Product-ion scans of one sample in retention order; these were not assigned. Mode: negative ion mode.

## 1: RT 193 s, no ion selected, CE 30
59.013[999] 78.960[650] 92.929[186] 94.937[279] 111.023[186] 112.983[186] 129.944[186] 137.450[186] 156.983[371] 173.004[279] 174.994[371] 188.966[186] 216.995[371] 302.991[279]

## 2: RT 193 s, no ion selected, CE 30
59.016[999] 78.961[109] 94.932[109] 96.976[109] 112.986[109] 118.917[217] 143.047[109] 156.978[426] 158.994[163] 172.999[109] 174.839[109] 174.969[109] 202.997[163] 217.006[380]

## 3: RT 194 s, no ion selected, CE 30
59.016[960] 78.952[666] 89.023[333] 92.930[833] 102.953[666] 112.986[333] 114.999[333] 128.945[333] 137.023[333] 138.261[333] 141.009[796] 156.975[999] 160.990[333] 217.017[500]

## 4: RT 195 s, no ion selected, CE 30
59.011[999] 67.520[250] 78.959[250] 94.926[250] 102.965[250] 112.982[250] 119.036[250] 141.011[375] 170.846[250] 173.012[500] 174.990[250] 180.986[250] 202.987[250] 217.008[741]

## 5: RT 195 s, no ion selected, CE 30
59.014[999] 78.950[125] 92.929[187] 102.955[125] 112.984[187] 114.990[187] 121.025[125] 141.033[125] 159.001[250] 170.834[250] 170.937[125] 173.013[250] 174.996[187] 217.010[187]

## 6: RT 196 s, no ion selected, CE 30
59.013[999] 60.017[166] 78.960[250] 104.949[166] 126.994[166] 141.018[166] 146.955[166] 146.983[166] 156.988[250] 160.970[166] 168.851[166] 173.027[333] 188.964[250] 194.926[166]

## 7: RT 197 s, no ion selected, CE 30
59.014[999] 78.959[120] 92.929[120] 102.959[80] 112.981[120] 127.002[120] 154.332[80] 156.974[80] 165.082[80] 170.834[160] 173.019[200] 174.984[120] 178.191[80] 217.008[360]

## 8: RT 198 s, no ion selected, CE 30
59.015[999] 92.928[222] 100.128[111] 112.986[111] 141.018[111] 156.982[111] 157.992[111] 158.998[111] 164.920[111] 170.834[111] 174.835[111] 174.992[555] 188.964[166] 216.998[285]

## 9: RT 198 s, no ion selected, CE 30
59.013[999] 78.958[333] 96.966[166] 119.039[166] 126.998[166] 138.869[166] 156.981[416] 173.016[166] 174.993[250] 182.910[166] 184.092[166] 203.005[166] 217.007[749] 279.811[166]

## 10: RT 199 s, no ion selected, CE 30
59.010[666] 78.956[833] 112.987[666] 118.914[333] 125.012[333] 127.002[333] 132.990[333] 141.011[333] 144.985[500] 146.035[333] 173.003[999] 174.990[500] 194.939[333] 202.947[333]

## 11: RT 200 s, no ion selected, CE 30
59.014[999] 78.956[300] 89.023[200] 102.942[200] 112.999[300] 116.969[200] 140.864[200] 141.015[400] 156.978[599] 159.002[200] 170.846[200] 173.015[400] 217.007[500] 234.066[500]

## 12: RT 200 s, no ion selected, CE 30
59.014[999] 78.959[143] 97.526[143] 102.954[214] 112.989[214] 118.928[143] 119.026[214] 126.995[214] 142.965[214] 156.976[285] 162.043[285] 191.058[285] 217.006[571] 234.072[428]

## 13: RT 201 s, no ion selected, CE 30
59.012[999] 94.926[176] 121.038[176] 145.052[176] 156.987[235] 162.047[411] 173.040[130] 174.990[176] 188.971[235] 191.039[411] 202.989[235] 217.004[411] 234.060[821] 236.084[176]

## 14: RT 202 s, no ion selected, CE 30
59.014[571] 60.017[71] 88.047[71] 102.959[71] 112.976[71] 119.036[250] 120.037[71] 138.041[71] 156.983[178] 162.042[452] 191.043[285] 192.053[107] 234.060[999] 235.058[178]

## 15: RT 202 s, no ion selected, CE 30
59.013[500] 119.032[105] 127.000[79] 145.046[79] 156.981[131] 162.046[315] 164.056[131] 191.042[210] 192.054[246] 202.985[79] 217.013[210] 218.055[103] 234.058[999] 236.079[158]

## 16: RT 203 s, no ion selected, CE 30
59.014[441] 73.032[75] 78.957[75] 112.992[75] 119.036[175] 121.024[75] 141.011[100] 162.042[300] 164.053[100] 175.005[100] 191.059[242] 192.056[114] 234.064[999] 236.066[100]

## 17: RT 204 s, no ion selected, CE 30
59.015[678] 73.029[392] 74.028[143] 74.752[71] 117.024[285] 119.034[178] 146.031[107] 156.975[107] 162.041[388] 191.045[178] 192.060[107] 217.005[248] 234.065[999] 235.069[250]

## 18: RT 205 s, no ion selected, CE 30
59.014[500] 73.031[606] 99.013[181] 117.021[392] 118.920[143] 119.032[214] 121.031[250] 156.979[143] 162.051[464] 174.995[143] 191.044[500] 192.059[143] 234.064[999] 235.066[143]

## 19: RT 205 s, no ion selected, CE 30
59.015[257] 73.029[856] 117.019[542] 119.033[228] 138.999[98] 156.984[114] 162.043[175] 173.028[114] 191.050[314] 192.053[198] 202.984[143] 214.991[114] 234.065[999] 235.079[143]

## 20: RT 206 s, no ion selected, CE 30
59.015[701] 73.030[677] 74.974[67] 75.606[67] 98.980[100] 117.019[899] 162.040[433] 173.010[100] 174.984[100] 191.038[133] 192.062[100] 214.982[133] 216.998[100] 234.067[999]

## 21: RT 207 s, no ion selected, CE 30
59.013[321] 73.028[749] 92.929[71] 99.010[107] 117.021[999] 118.022[143] 156.983[107] 162.035[165] 168.830[107] 172.839[107] 173.021[209] 217.000[178] 234.064[856] 294.973[107]

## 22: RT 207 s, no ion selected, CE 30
59.012[318] 73.027[999] 74.030[91] 99.007[108] 111.018[409] 112.986[91] 117.019[999] 118.652[91] 138.994[213] 156.975[227] 174.991[136] 217.012[272] 234.076[332] 541.045[272]

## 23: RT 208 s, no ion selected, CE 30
59.014[799] 73.027[999] 99.014[300] 111.017[300] 113.347[200] 117.017[999] 118.021[200] 118.921[200] 156.983[541] 162.039[400] 168.836[300] 170.840[400] 174.988[300] 234.060[400]

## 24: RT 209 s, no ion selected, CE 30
59.014[999] 59.508[118] 73.032[607] 74.030[118] 111.018[315] 117.020[705] 139.000[235] 156.986[411] 170.830[176] 172.832[235] 173.017[147] 202.992[176] 216.979[235] 541.024[176]

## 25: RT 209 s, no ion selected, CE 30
59.013[999] 60.010[122] 73.030[183] 92.923[122] 111.017[283] 114.977[183] 117.014[426] 156.979[244] 168.839[183] 170.828[183] 172.835[304] 173.022[244] 217.006[244] 240.984[183]

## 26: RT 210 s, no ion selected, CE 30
59.016[999] 73.029[555] 102.050[222] 112.986[222] 117.016[666] 127.016[222] 141.016[333] 154.903[222] 156.976[777] 168.851[222] 173.012[222] 174.986[222] 188.984[333] 217.003[333]

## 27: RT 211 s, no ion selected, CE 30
59.013[999] 73.029[266] 89.029[133] 98.999[133] 101.057[133] 102.952[133] 111.014[133] 112.994[200] 172.833[200] 173.006[400] 174.839[200] 202.992[599] 209.654[200] 217.002[466]

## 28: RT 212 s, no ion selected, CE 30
59.016[999] 78.956[133] 102.951[266] 112.984[400] 138.985[133] 159.006[133] 170.819[200] 173.016[266] 174.998[200] 182.486[133] 202.987[133] 217.001[133] 336.925[133] 670.877[133]

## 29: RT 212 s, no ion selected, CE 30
59.014[999] 73.025[307] 78.958[154] 104.952[307] 119.036[154] 126.998[230] 140.026[154] 141.007[154] 156.982[538] 157.459[154] 168.830[154] 172.837[307] 173.001[384] 217.012[692]

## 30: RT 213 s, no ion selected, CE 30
59.015[999] 72.948[100] 78.958[100] 92.932[100] 104.954[150] 112.985[200] 127.002[100] 156.980[300] 157.030[100] 168.839[100] 170.842[100] 172.834[150] 175.004[150] 217.007[287]

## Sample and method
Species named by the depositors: Drosophila melanogaster
Instrument: Waters Xevo QTofMS
Dataset: Metabolomic analysis of lipt2 mutants in drosophila melanogaster
